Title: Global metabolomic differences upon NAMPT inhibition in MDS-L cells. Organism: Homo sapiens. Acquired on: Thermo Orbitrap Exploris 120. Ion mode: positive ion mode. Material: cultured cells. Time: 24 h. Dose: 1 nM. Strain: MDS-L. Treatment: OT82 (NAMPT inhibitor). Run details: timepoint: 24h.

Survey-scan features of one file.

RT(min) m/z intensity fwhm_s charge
0.02 79.520 3.3e4 1 -
0.03 102.128 3.1e5 5 -
0.03 100.112 5.5e4 14 -
0.03 78.999 1.2e5 5 -
0.03 186.131 3.4e4 8 -
0.04 78.500 7.1e4 2 -
0.04 117.982 5.7e4 3 -
0.04 119.029 1.6e5 2 -
0.04 113.029 6.4e4 2 -
0.04 114.027 3.9e4 3 -
0.05 140.962 1.7e5 14 -
0.05 87.506 8.0e4 1 -
0.05 114.022 6.9e4 5 -
0.05 67.996 6.6e4 4 -
0.05 255.939 4.0e4 5 -
0.05 302.896 3.7e4 2 -
0.05 158.974 3.0e4 3 -
0.05 78.500 7.9e4 1 -
0.05 69.495 4.6e4 3 -
0.05 120.027 4.1e4 3 -
0.05 94.546 3.1e4 5 -
0.06 195.993 3.4e5 11 -
0.06 112.967 1.7e5 11 -
0.06 285.894 1.6e5 4 -
0.06 158.972 7.0e4 10 -
0.06 290.913 5.0e4 5 -
0.06 167.944 4.6e4 7 -
0.06 154.979 3.7e4 3 -
0.06 117.538 3.4e4 4 -
0.06 152.477 3.3e4 2 -
0.06 126.972 4.9e5 7 -
0.06 89.008 4.5e5 5 -
0.06 305.899 3.5e5 5 -
0.06 91.505 3.4e5 6 -
0.06 107.020 3.2e5 5 -
0.06 154.967 2.7e5 9 -
0.06 156.991 1.9e5 2 -
0.06 138.480 1.5e5 6 -
0.06 119.029 1.5e5 3 -
0.06 101.011 1.3e5 3 -
0.06 264.873 1.2e5 5 -
0.06 77.001 1.2e5 6 -
0.06 87.506 1.0e5 2 -
0.06 121.966 7.0e4 5 -
0.06 90.510 6.2e4 3 -
0.06 196.994 5.6e4 5 -
0.06 282.883 5.4e4 3 -
0.06 191.935 3.8e4 5 -
0.06 173.978 3.6e4 11 -
0.06 326.920 3.1e4 8 -
0.07 105.520 3.9e5 6 -
0.07 90.005 2.3e5 8 -
0.07 149.988 8.9e4 4 -
0.07 118.029 8.5e4 1 -
0.07 160.964 7.1e4 6 -
0.07 78.500 6.5e4 2 -
0.07 235.960 6.0e4 3 -
0.07 184.989 5.8e4 4 -
0.07 318.792 5.5e4 5 -
0.07 125.530 4.4e4 4 -
0.07 142.956 4.3e4 6 -
0.07 249.957 4.2e4 5 -
0.07 307.900 3.9e4 2 -
0.07 364.798 3.7e4 5 -
0.07 303.921 3.6e4 8 -
0.07 300.920 3.3e4 6 -
0.07 149.023 3.2e4 4 -
0.07 167.999 3.3e5 6 -
0.07 328.915 2.7e5 5 -
0.07 99.514 1.7e5 2 -
0.07 181.988 1.5e5 11 -
0.07 197.001 8.5e4 8 -
0.07 286.892 7.1e4 10 -
0.07 127.972 5.1e4 6 -
0.07 69.495 4.2e4 2 -
0.07 161.973 3.9e4 6 -
0.07 106.022 3.9e4 2 -
0.07 187.959 3.8e4 3 -
0.07 277.905 3.5e4 5 -
0.07 113.035 3.4e4 9 -
0.07 172.991 3.3e4 3 -
0.07 170.469 3.2e4 3 -
0.08 113.029 1.4e5 2 -
0.08 116.524 1.2e5 4 -
0.08 100.932 7.4e4 4 -
0.08 178.975 3.6e4 11 -
0.08 253.216 3.6e4 4 -
0.08 90.948 3.4e4 2 -
0.08 179.991 3.1e4 3 -
0.08 114.961 3.0e4 5 -
0.08 225.987 3.0e4 2 -
0.08 143.963 5.1e4 6 -
0.08 226.912 3.3e4 2 -
0.08 249.593 3.3e4 3 -
0.08 503.158 3.2e4 4 -
0.08 161.970 1.7e5 4 -
0.08 125.964 7.7e4 4 -
0.08 181.996 7.4e4 7 -
0.08 246.862 7.1e4 5 -
0.08 303.904 5.7e4 5 -
0.08 168.999 3.8e4 5 -
0.09 143.959 1.9e5 12 -
0.09 105.016 1.6e5 6 -
0.09 113.029 1.2e5 3 -
0.09 112.520 7.8e4 1 -
0.09 191.001 7.4e4 4 -
0.09 98.501 4.6e4 5 -
0.09 359.819 4.1e4 5 -
0.09 132.066 4.0e4 1 -
0.09 122.019 4.0e4 16 -
0.09 224.465 3.9e4 5 -
0.09 112.021 3.7e4 2 -
0.09 183.022 3.5e4 12 -
0.09 117.028 3.4e4 2 -
0.09 91.024 3.0e4 4 -
0.09 156.991 1.8e5 2 -
0.09 87.505 7.9e4 2 -
0.09 226.975 5.7e4 2 -
0.10 72.937 5.6e4 4 -
0.10 96.011 4.7e4 6 -
0.10 213.946 4.4e4 6 -
0.10 239.936 4.5e4 9 -
0.10 298.082 4.4e4 17 -
0.10 291.885 3.9e4 3 -
0.11 115.964 3.2e5 5 -
0.11 78.500 8.2e4 2 -
0.11 91.009 5.3e4 4 -
0.11 96.515 4.7e4 7 -
0.11 117.982 3.6e4 4 -
0.11 155.967 3.6e4 9 -
0.11 143.082 3.2e4 7 -
0.11 163.984 5.8e4 6 -
0.11 161.096 3.4e4 2 -
0.12 161.970 1.7e5 1 -
0.12 87.506 9.2e4 1 -
0.12 109.524 5.1e4 7 -
0.12 221.994 4.3e4 8 -
0.12 69.495 4.2e4 2 -
0.12 173.081 4.1e4 14 -
0.12 86.060 3.4e4 3 -
0.12 113.528 1.2e5 25 -
0.12 118.029 3.8e4 12 -
0.12 142.086 3.4e4 21 -
0.12 159.006 3.0e4 5 -
0.12 154.475 3.0e4 2 -
0.13 100.014 3.1e5 2 -
0.13 108.518 1.7e5 4 -
0.13 119.029 1.6e5 3 -
0.13 83.517 3.3e4 2 -
0.13 184.181 3.2e4 5 -
0.14 161.970 1.5e5 2 -
0.14 112.520 7.8e4 3 -
0.14 159.963 7.1e4 1 -
0.14 274.901 3.5e4 3 -
0.14 184.989 3.2e4 4 -
0.14 97.010 3.0e4 2 -
0.14 91.009 6.5e4 7 -
0.14 102.011 3.5e4 4 -
0.15 290.913 3.3e4 5 -
0.15 299.913 3.0e4 14 -
0.15 113.029 7.7e4 3 -
0.15 120.027 3.0e4 9 -
0.16 154.979 4.0e4 2 -
0.16 238.431 3.3e4 3 -
0.16 79.520 3.0e4 2 -
0.16 161.970 1.3e5 4 -
0.16 101.012 1.1e5 6 -
0.16 165.983 1.0e5 13 -
0.16 114.526 5.2e4 13 -
0.16 198.001 3.9e4 6 -
0.17 156.991 1.8e5 6 -
0.17 181.996 4.2e4 3 -
0.17 153.959 3.3e4 26 -
0.17 139.075 3.1e4 12 -
0.17 98.523 2.9e4 4 -
0.17 113.029 7.0e4 2 -
0.18 141.091 3.7e4 15 -
0.18 177.477 3.2e4 2 -
0.18 99.081 3.2e4 11 -
0.19 156.102 3.3e4 5 -
0.19 115.964 2.9e5 3 -
0.19 69.495 3.5e4 3 -
0.20 91.028 1.2e5 2 -
0.20 104.522 3.3e4 4 -
0.20 108.015 3.3e4 10 -
0.21 121.065 4.3e5 16 -
0.21 70.012 3.9e5 11 -
0.21 91.505 3.2e5 9 -
0.21 101.012 1.1e5 2 -
0.21 87.506 5.8e4 6 -
0.21 181.996 4.8e4 3 -
0.21 199.997 3.3e4 29 -
0.21 114.961 3.0e4 2 -
0.21 156.066 4.1e4 31 -
0.21 187.959 3.2e4 3 -
0.22 119.029 1.1e5 5 -
0.23 70.013 3.3e5 2 -
0.23 127.075 3.7e4 29 -
0.24 88.503 3.5e4 8 -
0.24 94.012 3.3e4 9 -
